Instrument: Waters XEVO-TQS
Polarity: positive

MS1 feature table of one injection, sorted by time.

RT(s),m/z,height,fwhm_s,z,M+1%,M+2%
224,55.696,2.4e6,17,-,-,-
224,127.510,2.1e6,8,-,-,-
224,133.911,2.1e6,10,-,-,-
225,84.883,3.1e6,20,-,-,-
225,113.109,3.1e6,11,-,-,-
225,60.497,2.7e6,8,-,-,-
225,55.952,2.6e6,40,-,-,-
225,183.195,2.3e6,8,-,-,-
225,143.511,2.2e6,17,-,-,-
225,100.884,1.9e6,9,-,-,-
226,131.030,3.5e6,31,-,-,-
226,140.631,3.3e6,46,-,-,-
226,115.605,3.0e6,32,-,-,-
226,132.183,2.9e6,22,-,-,-
226,84.563,2.5e6,14,-,-,-
227,199.196,3.9e6,61,-,-,-
227,149.208,3.9e6,51,-,-,-
227,131.863,3.8e6,51,-,-,-
227,98.196,3.5e6,49,-,-,-
227,157.081,2.6e6,11,-,-,-
227,132.439,2.5e6,10,-,-,-
227,161.369,2.4e6,13,-,-,-
228,60.753,4.3e6,113,-,-,-
228,278.434,2.9e6,26,-,-,-
228,256.993,2.7e6,6,-,-,-
228,97.556,2.5e6,12,-,-,-
228,202.972,2.3e6,10,-,-,-
229,219.038,4.4e6,13,-,-,-
229,143.768,4.1e6,106,-,-,-
229,88.019,3.6e6,26,-,-,-
229,87.891,3.3e6,86,-,-,-
229,55.824,2.9e6,17,-,-,-
229,131.607,2.9e6,15,-,-,-
229,156.697,2.2e6,8,-,-,-
229,144.216,2.2e6,12,-,-,-
230,84.627,3.7e6,36,-,-,-
230,161.433,3.0e6,7,-,-,-
230,216.733,2.9e6,11,-,-,-
230,96.980,2.8e6,10,-,-,-
230,182.747,2.6e6,29,-,-,-
230,155.736,2.2e6,17,-,-,-
231,144.920,2.3e6,9,-,-,-
232,131.927,3.9e6,16,-,-,-
232,144.024,3.1e6,6,-,-,-
232,156.633,2.5e6,11,-,-,-
232,120.726,2.3e6,8,-,-,-
232,112.533,2.2e6,6,-,-,-
232,156.056,2.1e6,9,-,-,-
233,97.108,3.6e6,7,-,-,-
233,131.671,3.2e6,33,-,-,-
233,183.067,3.1e6,30,-,-,-
233,156.569,3.0e6,11,-,-,-
233,112.853,2.9e6,6,-,-,-
233,129.750,2.8e6,32,-,-,-
233,141.015,2.6e6,13,-,-,-
233,138.775,2.5e6,5,-,-,-
233,112.917,2.1e6,5,-,-,-
234,131.159,2.8e6,36,-,-,-
234,87.635,2.5e6,11,-,-,-
234,130.582,2.2e6,9,-,-,-
234,120.790,2.0e6,6,-,-,-
235,148.440,3.0e6,28,-,-,-
235,129.942,2.5e6,26,-,-,-
235,157.017,2.3e6,7,-,-,-
235,87.571,2.3e6,34,-,-,-
235,138.519,2.3e6,6,-,-,-
236,301.796,4.1e6,8,-,-,-
236,138.967,3.6e6,16,-,-,-
236,302.052,3.6e6,7,-,-,-
236,143.447,3.0e6,42,-,-,-
236,112.597,2.6e6,25,-,-,-
236,120.854,2.5e6,6,-,-,-
236,130.006,2.1e6,19,-,-,-
236,157.209,2.1e6,9,-,-,-
237,302.116,5.8e6,7,-,-,-
237,301.860,4.8e6,8,-,-,-
237,301.732,4.4e6,5,-,-,-
237,301.988,4.0e6,5,-,-,-
237,302.308,3.5e6,6,-,-,-
237,112.981,3.2e6,40,-,-,-
237,156.889,3.1e6,14,-,-,-
237,301.668,2.9e6,8,-,-,-
237,56.208,2.6e6,24,-,-,-
237,301.540,2.5e6,7,-,-,-
237,143.639,2.4e6,10,-,-,-
238,177.306,4.5e6,44,-,-,-
238,278.498,4.1e6,56,-,-,-
238,139.031,3.1e6,13,-,-,-
238,216.797,2.9e6,28,-,-,-
238,144.600,2.6e6,12,-,-,-
238,130.966,2.2e6,7,-,-,-
238,183.131,2.1e6,6,-,-,-
239,201.948,5.9e6,19,-,-,-
239,201.692,5.2e6,19,-,-,-
239,201.884,4.8e6,20,-,-,-
239,85.139,4.4e6,77,-,-,-
239,301.924,4.1e6,8,-,-,-
239,144.664,3.3e6,7,-,-,-
239,218.590,2.9e6,21,-,-,-
239,202.460,2.7e6,9,-,-,-
239,125.974,2.5e6,10,-,-,-
239,138.839,2.5e6,12,-,-,-
239,155.800,2.4e6,8,-,-,-
239,144.728,2.4e6,9,-,-,-
240,202.012,5.9e6,17,-,-,-
240,202.140,5.0e6,17,-,-,-
240,201.628,4.7e6,17,-,-,-
240,85.011,4.7e6,115,-,-,-
240,132.887,3.2e6,17,-,-,-
240,159.961,3.0e6,10,-,-,-
240,181.339,2.8e6,8,-,-,-
240,86.035,2.8e6,8,-,-,-
240,216.669,2.8e6,15,-,-,-
240,69.970,2.6e6,11,-,-,-
240,166.617,2.3e6,7,-,-,-
240,185.051,2.1e6,7,-,-,-
241,118.293,5.7e6,72,-,-,-
241,202.332,5.0e6,19,-,-,-
241,202.076,5.0e6,20,-,-,-
241,202.204,4.7e6,18,-,-,-
241,201.564,4.0e6,18,-,-,-
241,113.109,3.2e6,34,-,-,-
241,145.048,3.0e6,8,-,-,-
241,199.324,2.8e6,22,-,-,-
241,128.918,2.3e6,7,-,-,-
242,202.268,5.1e6,17,-,-,-
242,201.820,5.0e6,15,-,-,-
242,84.947,3.4e6,177,-,-,-
242,86.099,2.8e6,11,-,-,-
242,97.556,2.6e6,12,-,-,-
242,86.163,2.5e6,18,-,-,-
243,202.396,3.9e6,14,-,-,-
243,130.774,2.8e6,6,-,-,-
243,143.576,2.8e6,46,-,-,-
243,97.492,2.8e6,6,-,-,-
243,130.518,2.3e6,9,-,-,-
243,120.790,2.1e6,14,-,-,-
244,117.461,4.9e6,40,-,-,-
244,201.756,4.2e6,21,-,-,-
244,60.625,4.0e6,82,-,-,-
244,219.166,3.0e6,26,-,-,-
245,60.689,3.5e6,14,-,-,-
245,202.972,3.3e6,11,-,-,-
245,198.492,2.8e6,19,-,-,-
245,156.441,2.6e6,13,-,-,-
245,73.426,2.6e6,11,-,-,-
245,112.661,2.4e6,6,-,-,-
245,167.193,2.1e6,18,-,-,-
245,173.914,2.0e6,8,-,-,-
246,55.760,3.4e6,35,-,-,-
246,112.853,3.2e6,17,-,-,-
246,113.237,2.3e6,7,-,-,-
246,131.671,2.1e6,8,-,-,-
247,138.647,3.3e6,13,-,-,-
247,87.891,3.3e6,16,-,-,-
247,118.357,3.0e6,10,-,-,-
247,140.439,2.8e6,19,-,-,-
247,60.945,2.7e6,14,-,-,-
247,129.814,2.7e6,16,-,-,-
247,182.747,2.6e6,14,-,-,-
247,165.849,2.3e6,6,-,-,-
247,143.383,2.0e6,14,-,-,-
248,56.144,4.0e6,57,-,-,-
248,198.556,3.7e6,20,-,-,-
248,142.423,3.2e6,7,-,-,-
248,167.001,3.1e6,24,-,-,-
248,115.605,2.9e6,32,-,-,-
248,55.632,2.8e6,13,-,-,-
248,150.360,2.8e6,25,-,-,-
248,88.211,2.8e6,19,-,-,-
248,185.051,2.7e6,6,-,-,-
248,166.617,2.7e6,9,-,-,-
248,170.778,2.7e6,6,-,-,-
248,139.159,2.6e6,13,-,-,-
248,159.321,2.4e6,9,-,-,-
248,155.800,2.2e6,4,-,-,-
248,133.911,2.0e6,7,-,-,-
249,60.881,4.3e6,153,-,-,-
249,279.138,4.1e6,38,-,-,-
249,61.201,3.5e6,76,-,-,-
249,167.129,3.4e6,9,-,-,-
249,138.583,2.7e6,10,-,-,-
249,217.117,2.1e6,7,-,-,-
249,173.786,1.8e6,5,-,-,-
250,138.519,3.2e6,12,-,-,-
250,165.721,2.8e6,12,-,-,-
250,183.195,2.5e6,23,-,-,-
250,60.817,2.4e6,17,-,-,-
250,128.342,2.1e6,7,-,-,-
251,85.267,2.8e6,16,-,-,-
251,140.503,2.7e6,11,-,-,-
251,170.714,2.5e6,6,-,-,-
251,129.878,2.4e6,15,-,-,-
251,99.860,2.2e6,9,-,-,-
251,156.185,1.9e6,8,-,-,-
252,131.927,2.8e6,15,-,-,-
252,144.792,2.6e6,18,-,-,-
252,184.987,2.1e6,9,-,-,-
252,170.842,2.0e6,8,-,-,-
253,88.083,3.4e6,10,-,-,-
253,157.145,2.6e6,8,-,-,-
255,60.561,3.0e6,8,-,-,-
255,218.654,2.8e6,11,-,-,-
255,131.991,2.8e6,12,-,-,-
255,216.669,2.5e6,11,-,-,-
255,87.827,2.5e6,8,-,-,-
256,167.065,3.2e6,25,-,-,-
256,184.923,2.9e6,20,-,-,-
256,155.992,2.4e6,6,-,-,-
257,61.009,3.5e6,28,-,-,-
257,182.811,3.3e6,50,-,-,-
257,127.510,2.7e6,19,-,-,-
257,143.576,2.6e6,16,-,-,-
257,112.085,2.6e6,24,-,-,-
257,166.169,2.1e6,7,-,-,-
258,199.388,4.4e6,104,-,-,-
258,84.755,3.0e6,28,-,-,-
258,219.038,3.0e6,23,-,-,-
258,98.260,2.9e6,22,-,-,-
259,117.525,3.7e6,100,-,-,-
259,138.775,3.3e6,46,-,-,-
259,100.180,2.9e6,17,-,-,-
259,116.117,2.9e6,25,-,-,-
259,111.381,2.9e6,4,-,-,-
259,218.525,2.8e6,12,-,-,-
259,124.886,2.8e6,11,-,-,-
259,55.824,2.7e6,27,-,-,-
259,99.924,2.7e6,19,-,-,-
259,113.173,2.3e6,20,-,-,-
259,100.116,2.3e6,16,-,-,-
260,139.031,3.5e6,21,-,-,-
260,278.498,3.2e6,13,-,-,-
260,115.541,3.0e6,29,-,-,-
260,145.048,3.0e6,20,-,-,-
260,97.236,2.8e6,18,-,-,-
260,121.494,2.6e6,8,-,-,-
260,131.735,2.3e6,9,-,-,-
260,133.143,2.3e6,5,-,-,-
260,126.166,2.0e6,7,-,-,-
261,165.465,4.7e6,16,-,-,-
261,138.967,3.8e6,28,-,-,-
261,278.562,3.7e6,23,-,-,-
261,144.600,2.8e6,26,-,-,-
261,97.300,2.7e6,12,-,-,-
261,123.414,2.6e6,5,-,-,-
261,143.511,2.5e6,14,-,-,-
261,175.066,2.1e6,9,-,-,-
262,166.873,3.6e6,13,-,-,-
262,84.691,3.4e6,31,-,-,-
262,129.878,2.9e6,7,-,-,-
262,126.038,2.4e6,14,-,-,-
263,143.639,3.4e6,29,-,-,-
263,129.942,3.3e6,9,-,-,-
263,122.262,3.3e6,8,-,-,-
263,199.324,2.9e6,18,-,-,-
263,129.046,2.0e6,7,-,-,-
264,139.095,3.0e6,32,-,-,-
264,145.176,2.8e6,23,-,-,-
264,115.477,2.7e6,7,-,-,-
264,138.455,2.6e6,9,-,-,-
264,125.910,2.5e6,7,-,-,-
265,97.684,4.5e6,147,-,-,-
265,111.893,4.2e6,7,-,-,-
265,97.044,4.1e6,47,-,-,-
265,84.883,3.2e6,43,-,-,-
265,138.647,3.1e6,18,-,-,-
265,111.829,2.8e6,8,-,-,-
265,120.662,2.7e6,7,-,-,-
265,113.237,2.3e6,5,-,-,-
265,112.853,2.3e6,9,-,-,-
266,97.812,5.0e6,240,-,-,-
266,140.823,3.9e6,163,-,-,-
266,112.725,3.1e6,6,-,-,-
266,144.792,2.2e6,7,-,-,-
267,216.925,6.3e6,13,-,-,-
267,194.716,5.3e6,7,-,-,-
267,217.181,5.1e6,43,-,-,-
267,194.908,4.8e6,8,-,-,-
267,195.164,4.6e6,34,-,-,-
267,194.780,4.5e6,43,-,-,-
267,194.972,4.0e6,44,-,-,-
267,112.981,3.2e6,46,-,-,-
267,182.491,2.6e6,9,-,-,-
267,87.955,2.0e6,5,-,-,-
268,216.989,6.5e6,32,-,-,-
268,216.733,6.4e6,35,-,-,-
268,216.861,5.9e6,33,-,-,-
268,217.053,4.9e6,34,-,-,-
268,195.036,4.8e6,27,-,-,-
268,216.669,4.8e6,35,-,-,-
268,216.541,4.7e6,10,-,-,-
268,195.228,4.2e6,10,-,-,-
268,216.477,3.4e6,48,-,-,-
268,144.088,3.4e6,76,-,-,-
268,195.292,3.2e6,12,-,-,-
268,170.842,3.0e6,14,-,-,-
268,218.717,2.8e6,19,-,-,-
268,145.112,2.5e6,8,-,-,-
269,269.346,5.2e6,6,-,-,-
269,115.797,3.5e6,11,-,-,-
269,87.635,2.5e6,4,-,-,-
270,141.207,4.3e6,51,-,-,-
270,144.728,3.6e6,22,-,-,-
270,144.152,3.6e6,27,-,-,-
270,144.024,3.1e6,49,-,-,-
270,218.590,2.8e6,13,-,-,-
270,120.854,2.4e6,7,-,-,-
270,116.181,2.1e6,10,-,-,-
271,97.108,4.1e6,110,-,-,-
271,97.172,3.4e6,36,-,-,-
271,59.345,3.3e6,16,-,-,-
271,85.267,2.2e6,7,-,-,-
272,142.615,6.9e6,51,-,-,-
272,98.132,4.6e6,89,-,-,-
272,84.755,3.4e6,29,-,-,-
272,55.568,2.9e6,8,-,-,-
272,194.524,2.8e6,13,-,-,-
272,60.881,2.6e6,5,-,-,-
272,173.082,2.4e6,10,-,-,-
272,61.137,2.4e6,15,-,-,-
273,96.596,3.1e6,7,-,-,-
273,99.796,2.2e6,10,-,-,-
274,156.377,3.7e6,34,-,-,-
274,142.423,3.4e6,47,-,-,-
274,183.259,3.4e6,5,-,-,-
274,112.917,3.2e6,34,-,-,-
274,182.811,3.1e6,21,-,-,-
274,113.045,2.5e6,28,-,-,-
275,118.357,2.9e6,32,-,-,-
275,166.169,2.5e6,10,-,-,-
276,278.946,5.0e6,120,-,-,-
276,148.632,2.7e6,18,-,-,-
276,170.970,2.6e6,13,-,-,-
277,115.733,3.6e6,5,-,-,-
277,218.654,3.3e6,19,-,-,-
277,182.555,3.2e6,12,-,-,-
277,143.576,2.7e6,21,-,-,-
277,129.878,2.6e6,6,-,-,-
278,219.038,4.0e6,14,-,-,-
278,184.795,2.9e6,9,-,-,-
278,112.661,2.8e6,19,-,-,-
279,143.511,3.9e6,15,-,-,-
279,84.627,3.8e6,57,-,-,-
279,55.824,3.5e6,16,-,-,-
279,113.109,2.8e6,11,-,-,-
279,184.987,2.5e6,12,-,-,-
280,142.935,6.8e6,66,-,-,-
280,121.750,4.0e6,152,-,-,-
280,194.652,4.0e6,27,-,-,-
280,149.144,3.9e6,7,-,-,-
280,145.048,3.1e6,24,-,-,-
280,141.271,2.8e6,13,-,-,-
280,138.519,2.8e6,23,-,-,-
280,176.602,2.7e6,15,-,-,-
280,60.753,2.5e6,6,-,-,-
280,98.324,2.3e6,22,-,-,-
281,136.407,5.3e6,7,-,-,-
281,140.503,3.8e6,41,-,-,-
281,96.532,3.2e6,10,-,-,-
281,144.728,2.9e6,7,-,-,-
281,112.021,2.7e6,21,-,-,-
282,216.797,5.6e6,36,-,-,-
282,165.529,3.7e6,26,-,-,-
282,96.852,3.5e6,112,-,-,-
282,125.142,2.8e6,9,-,-,-
282,176.538,2.7e6,16,-,-,-
282,123.414,2.7e6,8,-,-,-
282,198.428,2.6e6,12,-,-,-
282,171.162,2.4e6,8,-,-,-
282,113.237,2.3e6,8,-,-,-
283,142.679,6.9e6,42,-,-,-
283,135.383,6.3e6,9,-,-,-
283,98.388,4.3e6,47,-,-,-
283,127.510,4.3e6,74,-,-,-
283,218.846,4.0e6,104,-,-,-
283,194.524,4.0e6,6,-,-,-
283,136.919,3.6e6,5,-,-,-
283,96.980,3.3e6,86,-,-,-
283,167.193,3.3e6,23,-,-,-
283,112.725,3.1e6,10,-,-,-
283,171.034,2.8e6,9,-,-,-
283,122.262,2.5e6,11,-,-,-
283,278.434,2.3e6,13,-,-,-
284,140.887,4.2e6,66,-,-,-
284,139.159,3.8e6,10,-,-,-
284,217.245,3.7e6,25,-,-,-
284,60.945,3.5e6,13,-,-,-
284,170.842,3.2e6,8,-,-,-
284,97.492,3.1e6,28,-,-,-
285,142.999,7.0e6,45,-,-,-
285,195.100,4.6e6,38,-,-,-
285,124.950,3.5e6,7,-,-,-
285,115.541,3.1e6,7,-,-,-
285,166.233,3.1e6,21,-,-,-
285,166.489,3.1e6,14,-,-,-
285,60.369,2.9e6,8,-,-,-
286,216.605,5.1e6,40,-,-,-
286,144.984,3.5e6,22,-,-,-
286,130.134,3.4e6,10,-,-,-
286,279.138,3.2e6,39,-,-,-
